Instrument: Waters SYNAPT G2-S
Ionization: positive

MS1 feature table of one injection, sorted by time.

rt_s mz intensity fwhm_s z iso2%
85 808.918 4.4e3 4 - -
85 710.942 3.8e3 5 - -
85 579.872 3.7e3 7 - -
85 666.978 3.5e3 6 - -
85 205.067 3.3e3 15 - -
85 644.997 3.3e3 5 - -
85 245.098 2.8e3 7 - -
85 239.104 2.7e3 50 - -
85 961.967 2.5e3 4 - -
85 453.907 2.4e3 3 - -
85 906.893 2.0e3 5 - -
85 419.924 1.8e3 7 - -
86 262.905 5.3e3 7 - -
86 655.867 5.3e3 4 - -
86 386.833 5.1e3 6 - -
86 513.930 4.5e3 5 - -
86 546.782 4.2e3 7 - -
86 502.821 4.1e3 4 - -
86 622.773 3.4e3 4 - -
86 753.842 3.4e3 4 - -
86 895.779 3.2e3 5 - -
86 290.121 3.1e3 4 - -
86 568.764 3.1e3 5 - -
86 666.737 2.9e3 4 - -
86 300.860 2.9e3 5 - -
86 677.850 2.7e3 5 - -
86 364.852 2.6e3 4 - -
86 786.695 2.4e3 3 - -
86 699.831 2.3e3 6 - -
86 393.971 2.3e3 5 - -
86 830.894 2.2e3 7 - -
86 917.764 2.2e3 4 - -
86 420.815 2.2e3 7 - -
86 644.766 1.8e3 7 - -
86 950.851 1.7e3 5 - -
86 764.953 1.7e3 3 - -
86 852.884 1.6e3 5 - -
86 972.833 1.5e3 4 - -
86 398.832 1.4e3 10 - -
86 601.852 1.4e3 11 - -
86 1103.906 1.3e3 4 - -
86 142.948 1.2e3 15 - -
86 721.803 1.1e3 7 - -
86 528.770 1.1e3 5 - -
86 764.702 1.1e3 8 - -
86 710.703 1.0e3 6 - -
86 688.717 1.0e3 7 - -
86 519.868 7.9e2 7 - -
87 244.894 4.2e3 9 - -
87 502.814 4.0e3 4 - -
87 364.825 3.7e3 10 - -
87 644.756 3.4e3 3 - -
87 448.806 2.9e3 10 - -
87 244.949 2.2e3 9 - -
87 540.771 2.0e3 4 - -
87 397.942 1.5e3 8 - -
87 506.791 1.4e3 3 - -
87 247.078 1.4e3 8 - -
87 562.750 1.2e3 3 - -
87 287.071 9.6e2 8 - -
87 265.961 8.7e2 9 - -
87 429.879 8.5e2 12 - -
87 578.721 7.3e2 7 - -
88 422.783 1.5e3 10 - -
88 424.780 1.3e3 9 - -
88 414.799 1.2e3 7 - -
88 305.952 1.2e3 5 - -
88 575.830 1.2e3 10 - -
88 475.893 1.0e3 6 - -
88 342.844 9.9e2 10 - -
88 300.853 9.8e2 13 - -
88 391.920 9.3e2 14 - -
88 451.863 9.2e2 7 - -
88 366.825 8.5e2 12 - -
88 338.803 7.7e2 5 - -
88 564.724 7.6e2 13 - -
88 732.912 7.0e2 13 - -
88 659.811 6.7e2 11 - -
89 517.875 2.9e3 13 - -
89 506.763 1.7e3 9 - -
89 710.935 1.5e3 4 - -
89 397.922 1.5e3 6 - -
89 328.849 1.2e3 11 - -
89 240.953 1.2e3 6 - -
89 302.827 1.2e3 13 - -
89 469.870 1.0e3 6 - -
89 495.894 1.0e3 9 - -
89 246.866 8.3e2 8 - -
89 458.763 8.2e2 6 - -
89 330.097 8.1e2 7 - -
89 577.825 7.9e2 9 - -
89 316.825 7.5e2 12 - -
89 381.077 7.3e2 12 - -
89 635.788 7.1e2 10 - -
89 400.927 6.7e2 11 - -
89 273.051 5.1e2 7 - -
90 304.826 1.2e3 7 - -
90 322.838 1.1e3 15 - -
90 374.805 8.2e2 6 - -
90 398.758 6.8e2 8 - -
90 571.818 6.8e2 8 - -
90 281.051 5.8e2 11 - -
90 335.263 5.5e2 9 - -
90 369.946 5.4e2 11 - -
91 366.820 1.3e3 9 - -
91 435.889 1.0e3 19 - -
91 493.845 6.4e2 14 - -
91 185.041 6.3e2 12 - -
91 393.962 6.0e2 20 - -
91 436.784 5.9e2 12 - -
92 282.844 1.3e3 10 - -
92 440.753 6.5e2 11 - -
92 670.919 6.0e2 11 - -
92 408.138 5.1e2 5 - -
92 266.091 4.7e2 11 - -
92 358.810 4.1e2 7 - -
92 609.763 3.8e2 6 - -
93 308.962 1.3e3 10 - -
93 491.846 8.8e2 7 - -
93 575.836 7.3e2 6 - -
93 519.876 7.2e2 7 - -
93 435.900 7.1e2 8 - -
93 549.809 6.8e2 11 - -
93 246.964 6.0e2 12 - -
93 844.801 4.7e2 8 - -
94 568.759 1.3e3 9 - -
94 287.067 7.0e2 5 - -
94 456.719 5.8e2 8 - -
94 330.942 5.0e2 8 - -
94 881.932 4.1e2 5 - -
95 292.985 1.2e3 11 - -
95 442.790 1.0e3 12 - -
95 376.844 9.1e2 24 - -
95 380.797 8.0e2 11 - -
95 518.786 7.6e2 5 - -
95 379.028 6.9e2 8 - -
95 324.933 5.7e2 8 - -
95 382.843 5.5e2 9 - -
95 272.861 5.4e2 9 - -
97 256.888 8.5e2 12 - -
97 278.869 7.1e2 12 - -
97 240.956 6.1e2 5 - -
97 157.068 5.4e2 6 - -
97 133.073 5.1e2 11 - -
97 277.973 4.6e2 9 - -
97 704.686 4.0e2 7 - -
98 282.840 1.0e3 10 - -
98 177.034 6.7e2 5 - -
98 588.941 5.9e2 10 - -
98 211.916 5.9e2 5 - -
99 260.860 1.0e3 18 - -
99 528.976 9.9e2 17 - -
99 317.026 7.4e2 6 - -
99 238.854 5.4e2 8 - -
99 274.003 5.2e2 6 - -
99 214.000 3.7e2 6 - -
100 307.104 1.2e3 18 - -
100 398.823 1.2e3 25 - -
100 276.103 9.9e2 17 - -
100 242.934 9.4e2 14 - -
100 524.784 8.6e2 7 - -
101 386.161 5.0e3 10 1 -
101 236.110 1.1e3 20 - -
101 262.908 7.2e2 9 - -
101 584.963 4.9e2 10 - -
102 200.102 4.6e3 4 - -
102 378.144 4.3e3 5 - -
102 569.163 4.0e3 5 - -
102 219.082 4.0e3 4 - -
102 321.054 3.7e3 6 1 -
102 330.114 3.5e3 6 - -
102 383.053 3.2e3 5 - -
102 314.121 2.9e3 5 - -
102 439.138 2.7e3 4 - -
102 406.106 2.6e3 5 - -
102 216.097 2.3e3 4 - -
102 187.057 2.1e3 5 - -
102 403.046 2.0e3 7 - -
102 115.050 1.9e3 6 - -
102 405.032 1.8e3 7 - -
102 303.011 1.7e3 5 - -
102 419.112 1.7e3 9 - -
102 415.000 1.6e3 6 - -
102 263.429 1.6e3 5 - -
102 263.400 1.5e3 5 - -
102 496.997 1.4e3 5 - -
102 301.071 1.4e3 15 - -
102 228.096 1.4e3 7 - -
102 321.077 1.3e3 8 - -
102 497.008 1.3e3 6 - -
102 136.061 1.2e3 6 - -
102 453.097 1.1e3 6 - -
102 217.067 1.0e3 12 - -
102 205.037 9.0e2 6 - -
102 318.985 6.5e2 9 - -
102 155.031 6.1e2 8 - -
102 655.870 5.0e2 8 - -
102 361.107 4.5e2 11 - -
102 191.050 4.3e2 17 - -
103 349.107 3.7e3 6 - -
